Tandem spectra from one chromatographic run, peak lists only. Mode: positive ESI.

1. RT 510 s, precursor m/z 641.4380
305.157 (2), 325.199 (1), 337.104 (1), 638.365 (1), 638.421 (1), 638.523 (1), 639.332 (1), 639.444 (2), 641.437 (100)

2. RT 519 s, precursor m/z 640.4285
305.164 (8), 447.310 (5), 637.410 (12), 637.465 (17), 637.502 (19), 638.365 (8), 638.430 (6), 638.522 (6), 638.927 (8), 640.426 (100)

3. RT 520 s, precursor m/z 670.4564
73.064 (2), 226.951 (2), 365.130 (2), 667.388 (3), 667.429 (4), 667.490 (7), 667.527 (7), 668.400 (2), 668.458 (4), 668.522 (4), 670.458 (100)

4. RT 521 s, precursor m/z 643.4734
317.162 (5), 487.370 (7), 640.432 (32), 640.927 (25), 641.338 (9), 641.458 (43), 641.942 (16), 643.476 (100)

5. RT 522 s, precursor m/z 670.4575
319.136 (1), 609.385 (1), 667.081 (2), 667.404 (3), 667.452 (2), 667.506 (5), 668.448 (2), 668.526 (1), 670.459 (100)

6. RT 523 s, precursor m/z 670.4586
667.369 (1), 667.402 (1), 667.457 (2), 667.512 (2), 667.741 (1), 667.896 (1), 667.962 (1), 668.381 (1), 668.432 (1), 668.505 (1), 668.948 (1), 670.459 (100)

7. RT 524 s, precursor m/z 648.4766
87.046 (7), 108.086 (8), 117.090 (11), 137.105 (5), 157.121 (5), 175.132 (6), 337.104 (100), 338.106 (9), 475.297 (4), 645.468 (22), 646.454 (10), 646.498 (7)

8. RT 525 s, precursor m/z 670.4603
365.134 (1), 407.210 (3), 563.378 (1), 667.078 (1), 667.418 (1), 667.446 (1), 667.513 (1), 667.945 (1), 668.453 (1), 668.486 (1), 670.460 (100)

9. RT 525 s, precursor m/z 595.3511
443.326 (2), 465.214 (7), 539.284 (14), 540.288 (3), 592.396 (3), 593.327 (12), 593.412 (5), 595.349 (100)

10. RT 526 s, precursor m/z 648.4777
87.044 (4), 99.080 (6), 108.085 (9), 117.090 (13), 137.102 (4), 157.122 (10), 232.985 (8), 278.989 (19), 337.105 (100), 338.107 (12), 365.131 (4), 645.447 (11), 645.489 (15), 646.374 (4), 646.930 (6)

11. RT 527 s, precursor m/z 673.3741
407.204 (6), 670.459 (100), 670.960 (90), 671.462 (37), 673.370 (7)

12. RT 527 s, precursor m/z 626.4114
393.970 (2), 478.994 (4), 540.009 (2), 541.009 (9), 542.011 (3), 559.025 (3), 560.025 (2), 622.026 (3), 623.035 (100), 623.434 (4), 623.926 (2), 624.037 (30), 626.411 (14)

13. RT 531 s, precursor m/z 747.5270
393.209 (11), 445.181 (10), 446.227 (7), 559.372 (5), 744.488 (9), 745.002 (5), 745.545 (56), 747.529 (100)

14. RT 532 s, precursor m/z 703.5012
337.108 (4), 349.183 (11), 365.139 (16), 387.240 (4), 699.472 (4), 699.980 (40), 700.479 (37), 700.986 (9), 701.411 (6), 701.520 (45), 703.501 (100)

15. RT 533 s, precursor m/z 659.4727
305.159 (4), 387.242 (4), 633.437 (3), 655.932 (5), 656.443 (6), 656.941 (2), 657.349 (3), 657.490 (25), 659.474 (100)

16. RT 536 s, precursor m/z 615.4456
261.130 (12), 329.245 (11), 330.241 (7), 337.096 (9), 425.342 (5), 593.698 (7), 613.467 (47), 615.444 (100)

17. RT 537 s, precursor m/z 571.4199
184.887 (4), 337.108 (4), 569.441 (30), 571.421 (100)

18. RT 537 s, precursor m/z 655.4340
337.104 (30), 338.110 (16), 339.106 (6), 632.431 (8), 632.927 (5), 652.430 (6), 652.919 (5), 653.449 (11), 655.434 (100)

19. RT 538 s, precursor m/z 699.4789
409.269 (1), 697.468 (1), 699.478 (100)

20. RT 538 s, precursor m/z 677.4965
87.044 (15), 99.078 (14), 108.084 (8), 115.074 (13), 117.091 (25), 137.104 (7), 157.121 (15), 175.129 (27), 233.173 (7), 237.109 (5), 337.106 (50), 338.106 (10), 365.138 (100), 366.137 (18), 674.439 (9), 674.496 (11), 675.462 (14), 675.498 (15)

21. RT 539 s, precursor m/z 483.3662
137.096 (6), 184.886 (5), 480.344 (8), 481.262 (6), 481.329 (7), 481.370 (10), 483.366 (100)

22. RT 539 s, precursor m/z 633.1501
73.045 (1), 223.060 (1), 225.058 (2), 226.063 (1), 281.052 (1), 282.048 (1), 286.011 (1), 287.008 (1), 299.063 (1), 301.061 (1), 355.073 (2), 356.066 (1), 357.065 (3), 358.068 (1), 359.073 (1), 431.088 (1), 629.509 (1), 630.456 (2), 631.451 (2), 633.151 (100)

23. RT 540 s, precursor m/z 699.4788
389.246 (1), 438.292 (1), 447.292 (1), 554.369 (1), 696.445 (1), 696.552 (1), 697.470 (1), 699.478 (100)

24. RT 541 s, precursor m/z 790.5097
133.084 (2), 163.112 (2), 184.073 (4), 337.105 (4), 447.322 (5), 477.352 (3), 787.482 (2), 787.554 (3), 788.031 (2), 788.564 (4), 790.509 (100)

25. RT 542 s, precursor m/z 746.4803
337.105 (3), 706.156 (2), 743.544 (6), 744.521 (3), 746.483 (100)

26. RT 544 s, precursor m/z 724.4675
89.057 (2), 133.083 (2), 621.327 (6), 721.525 (4), 724.468 (100)

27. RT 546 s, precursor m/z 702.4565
117.090 (4), 175.131 (2), 233.175 (3), 337.107 (3), 365.136 (7), 438.293 (2), 447.290 (2), 467.303 (2), 525.843 (2), 679.464 (2), 698.971 (11), 699.477 (26), 699.981 (26), 700.486 (7), 702.455 (100)

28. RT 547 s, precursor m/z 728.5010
337.107 (1), 702.450 (1), 706.517 (1), 724.473 (1), 724.971 (9), 725.488 (12), 725.833 (8), 725.969 (3), 726.169 (5), 726.496 (3), 726.843 (1), 728.499 (100)

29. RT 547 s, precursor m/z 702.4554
87.046 (3), 117.089 (6), 175.128 (3), 184.073 (3), 337.100 (3), 365.133 (5), 505.338 (4), 554.375 (6), 699.422 (3), 699.479 (28), 699.541 (3), 699.981 (14), 700.485 (6), 702.456 (100)

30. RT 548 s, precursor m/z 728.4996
337.104 (1), 724.971 (2), 725.494 (5), 725.831 (4), 726.171 (3), 726.501 (3), 728.500 (100)

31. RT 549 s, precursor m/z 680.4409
163.074 (4), 337.106 (26), 338.110 (7), 365.135 (50), 366.139 (12), 367.140 (4), 463.783 (4), 538.519 (6), 539.512 (4), 661.451 (9), 677.458 (7), 678.477 (5), 680.441 (100)

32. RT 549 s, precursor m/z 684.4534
337.103 (5), 661.455 (10), 661.960 (4), 662.458 (3), 680.944 (36), 681.447 (35), 681.543 (6), 681.944 (12), 682.440 (7), 682.535 (6), 684.452 (100)

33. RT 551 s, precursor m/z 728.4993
264.269 (1), 337.103 (6), 338.108 (1), 725.499 (4), 725.829 (3), 726.166 (3), 726.502 (1), 728.500 (100)

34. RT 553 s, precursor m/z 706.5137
108.085 (60), 115.074 (32), 117.090 (63), 137.104 (35), 157.119 (41), 166.128 (18), 175.131 (70), 184.074 (37), 233.079 (29), 233.175 (31), 365.134 (100), 366.140 (24), 495.300 (32), 579.276 (20), 580.297 (16), 653.353 (32), 691.465 (18), 703.465 (15)

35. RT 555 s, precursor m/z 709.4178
108.083 (3), 115.074 (3), 117.091 (5), 175.131 (3), 184.071 (3), 365.136 (13), 366.137 (3), 505.284 (3), 563.358 (3), 577.280 (3), 579.273 (4), 580.287 (3), 632.929 (3), 651.343 (4), 653.347 (10), 706.159 (14), 706.480 (47), 706.821 (13), 706.973 (19), 707.155 (7), 707.402 (28), 707.481 (28), 709.414 (100)

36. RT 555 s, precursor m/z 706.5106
115.072 (34), 117.088 (64), 157.118 (26), 175.132 (27), 233.178 (27), 365.133 (100), 366.142 (29), 541.459 (30), 579.286 (39), 653.339 (42), 703.522 (35), 704.478 (27), 704.979 (29)

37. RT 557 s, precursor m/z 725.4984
337.108 (5), 469.392 (4), 593.335 (6), 621.324 (4), 667.331 (5), 721.991 (4), 722.486 (5), 723.390 (14), 723.487 (6), 723.540 (9), 725.497 (100)

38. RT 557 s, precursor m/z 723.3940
337.107 (36), 469.394 (46), 593.337 (30), 621.324 (21), 667.329 (24), 720.498 (20), 721.506 (45), 723.392 (100)

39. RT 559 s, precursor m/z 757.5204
184.072 (2), 365.133 (1), 457.313 (1), 469.401 (1), 754.492 (1), 754.568 (1), 755.462 (1), 755.570 (2), 757.521 (100)

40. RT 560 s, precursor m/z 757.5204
184.071 (1), 457.315 (1), 755.569 (1), 757.520 (100)

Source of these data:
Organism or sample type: Homo sapiens
MS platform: maXis
Study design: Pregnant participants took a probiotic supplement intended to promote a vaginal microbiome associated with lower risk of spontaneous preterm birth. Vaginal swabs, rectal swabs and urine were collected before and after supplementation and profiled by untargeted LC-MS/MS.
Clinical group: pregnant
Material: rectal swab
Treatment: after probiotic supplement
Method: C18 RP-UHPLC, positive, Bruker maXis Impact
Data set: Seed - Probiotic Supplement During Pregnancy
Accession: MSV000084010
